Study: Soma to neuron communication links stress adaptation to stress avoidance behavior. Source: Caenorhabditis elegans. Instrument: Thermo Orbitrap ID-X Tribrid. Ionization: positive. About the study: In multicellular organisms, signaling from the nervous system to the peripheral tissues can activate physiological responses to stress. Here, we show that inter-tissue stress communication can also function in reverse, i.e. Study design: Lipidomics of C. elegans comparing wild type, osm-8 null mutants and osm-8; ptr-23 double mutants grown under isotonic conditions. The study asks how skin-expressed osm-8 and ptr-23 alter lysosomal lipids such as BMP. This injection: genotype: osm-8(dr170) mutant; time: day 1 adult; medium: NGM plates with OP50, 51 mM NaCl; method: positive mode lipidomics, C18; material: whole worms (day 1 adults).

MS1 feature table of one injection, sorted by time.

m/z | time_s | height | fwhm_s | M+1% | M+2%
794.5331 | 401 | 1.4e5 | 9 | - | -
676.4907 | 402 | 1.0e5 | 18 | - | -
297.1306 | 402 | 9.4e4 | 61 | - | -
566.4414 | 404 | 1.6e5 | 6 | - | -
786.5643 | 406 | 7.1e5 | 11 | 39 | -
820.5480 | 406 | 1.8e5 | 9 | 50 | -
774.5282 | 406 | 1.7e5 | 9 | - | -
829.5836 | 407 | 7.3e5 | 8 | 74 | -
842.5781 | 407 | 3.3e5 | 8 | 46 | -
827.5675 | 407 | 2.0e5 | 6 | 70 | -
1012.3279 | 407 | 1.3e5 | 18 | - | -
346.2224 | 409 | 5.8e5 | 560 | - | -
726.5068 | 409 | 1.6e5 | 9 | - | -
717.7122 | 409 | 1.4e5 | 12 | - | -
409.2631 | 409 | 1.1e5 | 310 | - | -
358.2952 | 409 | 1.0e5 | 324 | - | -
955.9454 | 410 | 2.4e5 | 9 | - | -
440.4462 | 410 | 1.9e5 | 8 | - | -
717.4615 | 410 | 1.4e5 | 18 | - | -
1433.4137 | 410 | 1.3e5 | 14 | - | -
412.3422 | 410 | 8.4e4 | 6 | - | -
457.2412 | 410 | 8.3e4 | 128 | - | -
384.3836 | 412 | 6.8e5 | 15 | 28 | -
831.5931 | 412 | 2.3e5 | 17 | 36 | -
290.1962 | 412 | 2.2e5 | 310 | - | -
294.1911 | 412 | 2.1e5 | 134 | - | -
714.5068 | 412 | 1.9e5 | 21 | 42 | -
393.2681 | 412 | 8.7e4 | 164 | - | -
776.2323 | 413 | 1.5e5 | 12 | 67 | 46
836.5199 | 413 | 1.1e5 | 6 | - | -
428.2641 | 413 | 9.5e4 | 243 | - | -
744.5175 | 415 | 1.1e5 | 20 | - | -
401.1782 | 415 | 8.6e4 | 29 | - | -
446.3628 | 416 | 3.2e5 | 8 | 36 | -
448.2905 | 418 | 4.6e5 | 332 | - | -
762.5643 | 418 | 1.8e5 | 11 | 46 | -
386.2901 | 418 | 1.1e5 | 367 | - | -
546.3636 | 418 | 9.4e4 | 265 | - | -
403.1939 | 418 | 9.3e4 | 52 | - | -
340.3573 | 419 | 1.3e5 | 6 | - | -
433.3652 | 419 | 9.3e4 | 6 | - | -
784.4912 | 421 | 3.5e5 | 8 | 45 | -
456.4411 | 421 | 1.5e5 | 6 | - | -
854.5902 | 421 | 1.1e5 | 21 | 59 | -
508.3481 | 421 | 8.7e4 | 157 | - | -
836.5431 | 422 | 2.2e5 | 8 | 53 | -
698.4990 | 422 | 1.4e5 | 8 | - | -
670.4681 | 422 | 1.3e5 | 8 | - | -
444.3318 | 422 | 9.3e4 | 371 | - | -
472.2904 | 422 | 9.0e4 | 249 | - | -
702.5068 | 424 | 4.8e5 | 8 | 37 | -
860.5909 | 424 | 1.6e5 | 6 | - | -
716.9596 | 424 | 1.6e5 | 8 | 82 | -
802.5879 | 424 | 1.3e5 | 9 | - | -
288.2170 | 424 | 1.0e5 | 23 | - | -
534.3637 | 424 | 8.5e4 | 43 | - | -
717.2107 | 425 | 1.8e5 | 11 | - | -
786.5033 | 425 | 1.6e5 | 9 | - | -
812.5799 | 427 | 3.3e5 | 12 | 53 | -
955.6108 | 427 | 2.0e5 | 8 | 151 | -
474.3425 | 427 | 1.1e5 | 350 | - | -
440.4464 | 427 | 9.4e4 | 6 | - | -
1432.9120 | 427 | 8.8e4 | 23 | 136 | -
674.9241 | 428 | 1.9e5 | 11 | - | -
758.5333 | 428 | 1.8e5 | 14 | 59 | -
675.1746 | 428 | 1.7e5 | 9 | - | -
780.5168 | 428 | 1.5e5 | 9 | - | -
466.4255 | 430 | 4.2e5 | 8 | - | -
506.3323 | 430 | 2.2e5 | 315 | - | -
899.2282 | 430 | 2.1e5 | 8 | 168 | -
1348.3399 | 430 | 1.4e5 | 8 | 155 | -
778.5594 | 430 | 1.3e5 | 6 | - | -
761.5521 | 430 | 8.8e4 | 11 | - | -
774.5645 | 431 | 1.6e5 | 11 | 55 | -
812.5201 | 431 | 1.5e5 | 11 | 63 | -
370.2589 | 431 | 1.2e5 | 56 | - | -
774.5281 | 431 | 8.5e4 | 21 | - | -
724.5148 | 433 | 1.3e5 | 6 | - | -
696.4833 | 433 | 1.0e5 | 6 | - | -
1087.6477 | 433 | 9.4e4 | 8 | - | -
836.5797 | 434 | 2.5e5 | 15 | 55 | 26
406.2799 | 434 | 2.2e5 | 257 | - | -
800.5801 | 436 | 5.0e5 | 12 | 53 | -
798.5281 | 437 | 4.2e5 | 8 | 59 | -
886.6066 | 437 | 1.6e5 | 8 | - | -
887.6097 | 437 | 1.5e5 | 6 | - | -
762.5640 | 437 | 1.2e5 | 18 | 68 | -
313.2010 | 437 | 8.9e4 | 82 | - | -
707.5932 | 439 | 3.0e5 | 8 | - | -
832.6064 | 439 | 2.1e5 | 20 | 53 | -
420.2955 | 439 | 1.1e5 | 259 | - | -
828.6057 | 439 | 1.0e5 | 8 | - | -
323.1850 | 439 | 9.3e4 | 106 | - | -
1101.7013 | 439 | 9.0e4 | 6 | 164 | -
379.3934 | 440 | 8.5e5 | 6 | 27 | -
584.4521 | 440 | 7.5e5 | 8 | 44 | -
419.3859 | 440 | 4.6e5 | 6 | - | -
442.4618 | 440 | 3.8e5 | 6 | 28 | -
874.5440 | 440 | 2.5e5 | 8 | - | -
830.5894 | 440 | 2.1e5 | 8 | 42 | -
361.3830 | 440 | 1.4e5 | 6 | - | -
414.4306 | 440 | 1.1e5 | 6 | - | -
406.2435 | 442 | 6.1e5 | 409 | - | -
400.2694 | 442 | 1.5e5 | 403 | - | -
479.3926 | 442 | 8.4e4 | 158 | - | -
348.2381 | 443 | 2.9e5 | 347 | 19 | -
883.5328 | 443 | 1.4e5 | 6 | - | -
269.1384 | 443 | 1.1e5 | 81 | - | -
399.3832 | 445 | 2.6e5 | 6 | - | -
905.5148 | 445 | 1.8e5 | 8 | - | -
760.5485 | 447 | 3.5e5 | 8 | 51 | -
916.5485 | 447 | 3.2e5 | 9 | 56 | -
888.5172 | 447 | 2.7e5 | 8 | 51 | -
774.5042 | 447 | 1.5e5 | 11 | 77 | -
929.5439 | 447 | 1.1e5 | 9 | - | -
690.5066 | 447 | 9.7e4 | 18 | - | -
414.3214 | 447 | 9.3e4 | 332 | - | -
404.3006 | 447 | 9.1e4 | 234 | - | -
702.5067 | 448 | 6.4e5 | 8 | 42 | -
366.3730 | 450 | 3.6e5 | 11 | 25 | -
816.6112 | 450 | 1.3e5 | 15 | 65 | -
433.2991 | 450 | 8.7e4 | 96 | - | -
760.4912 | 451 | 2.9e5 | 8 | 55 | -
580.3694 | 451 | 9.0e4 | 49 | - | -
464.2853 | 453 | 3.3e5 | 173 | - | -
722.4757 | 453 | 1.6e5 | 8 | - | -
647.4227 | 453 | 1.0e5 | 8 | - | -
788.5797 | 454 | 4.7e5 | 11 | 54 | 16
710.4909 | 454 | 1.2e5 | 14 | - | -
810.5632 | 454 | 9.8e4 | 9 | - | -
682.4592 | 454 | 9.5e4 | 17 | - | -
812.5802 | 456 | 2.7e5 | 21 | - | -
886.3997 | 457 | 1.7e5 | 8 | 65 | -
914.4310 | 457 | 1.7e5 | 8 | - | -
838.5357 | 457 | 1.3e5 | 6 | - | -
397.3214 | 457 | 1.1e5 | 14 | - | -
311.2217 | 457 | 8.7e4 | 161 | - | -
869.3724 | 457 | 8.6e4 | 9 | - | -
728.5225 | 459 | 5.6e5 | 9 | 46 | -
800.5201 | 459 | 4.8e5 | 14 | 57 | -
852.5739 | 459 | 1.5e5 | 11 | 67 | -
287.1491 | 459 | 9.7e4 | 370 | - | -
1102.7030 | 459 | 9.5e4 | 11 | - | -
838.5940 | 459 | 8.8e4 | 49 | - | -
886.6066 | 460 | 6.5e5 | 8 | 57 | -
1102.2033 | 460 | 1.7e5 | 9 | - | -
837.5827 | 460 | 9.0e4 | 17 | - | -
327.1800 | 462 | 1.1e5 | 295 | - | -
274.2013 | 462 | 1.1e5 | 353 | - | -
760.5487 | 463 | 3.7e5 | 8 | 45 | -
783.5282 | 463 | 2.2e5 | 6 | - | -
391.2522 | 463 | 1.2e5 | 172 | - | -
1017.1282 | 465 | 2.0e5 | 9 | 126 | -
786.5282 | 465 | 1.9e5 | 6 | - | -
678.7552 | 465 | 1.2e5 | 9 | - | -
814.5960 | 466 | 2.5e5 | 14 | 54 | -
824.5793 | 466 | 8.2e4 | 12 | - | -
711.4942 | 468 | 7.1e5 | 9 | 42 | 12
786.5066 | 468 | 4.1e5 | 8 | 54 | -
740.5459 | 468 | 2.8e5 | 8 | 71 | -
809.5443 | 468 | 1.5e5 | 9 | - | -
1050.3379 | 468 | 1.4e5 | 27 | - | -
788.2564 | 468 | 8.9e4 | 9 | - | -
812.5437 | 469 | 6.8e5 | 9 | 47 | -
690.5069 | 469 | 2.1e5 | 12 | 45 | -
817.4988 | 469 | 1.3e5 | 12 | - | -
552.3380 | 469 | 1.0e5 | 169 | - | -
412.3784 | 469 | 9.9e4 | 6 | - | -
854.5689 | 469 | 8.4e4 | 6 | - | -
330.2275 | 471 | 1.9e5 | 400 | - | -
458.3112 | 471 | 1.0e5 | 402 | - | -
432.2955 | 472 | 2.9e5 | 481 | - | -
836.5797 | 472 | 2.2e5 | 11 | 63 | -
834.5643 | 472 | 1.7e5 | 8 | 52 | -
486.3059 | 472 | 8.5e4 | 205 | - | -
792.5539 | 475 | 7.5e5 | 9 | 60 | 13
728.5226 | 475 | 7.3e5 | 9 | 46 | -
766.5612 | 475 | 2.2e5 | 6 | - | -
710.4756 | 475 | 2.0e5 | 8 | - | -
314.1962 | 475 | 1.2e5 | 342 | - | -
488.2854 | 475 | 1.2e5 | 325 | - | -
316.2482 | 475 | 1.0e5 | 383 | - | -
810.5647 | 475 | 9.0e4 | 11 | - | -
737.5103 | 477 | 5.3e5 | 8 | - | -
707.5699 | 477 | 1.6e5 | 6 | - | -
444.2590 | 477 | 1.2e5 | 351 | - | -
454.4618 | 479 | 1.9e5 | 8 | - | -
800.5439 | 479 | 1.2e5 | 8 | - | -
804.5139 | 480 | 1.6e5 | 9 | - | -
827.0381 | 480 | 8.4e4 | 8 | - | -
862.6068 | 482 | 6.4e5 | 9 | 51 | 16
816.5535 | 482 | 4.5e5 | 12 | 54 | 12
852.5512 | 482 | 1.8e5 | 9 | 62 | -
571.3783 | 482 | 1.3e5 | 6 | - | -
458.2748 | 482 | 1.3e5 | 322 | - | -
842.5099 | 482 | 9.5e4 | 8 | - | -
738.5084 | 483 | 3.0e5 | 17 | 40 | -
788.5798 | 483 | 2.1e5 | 11 | 47 | -
1050.6730 | 483 | 1.4e5 | 14 | - | -
758.5331 | 483 | 1.2e5 | 20 | - | -
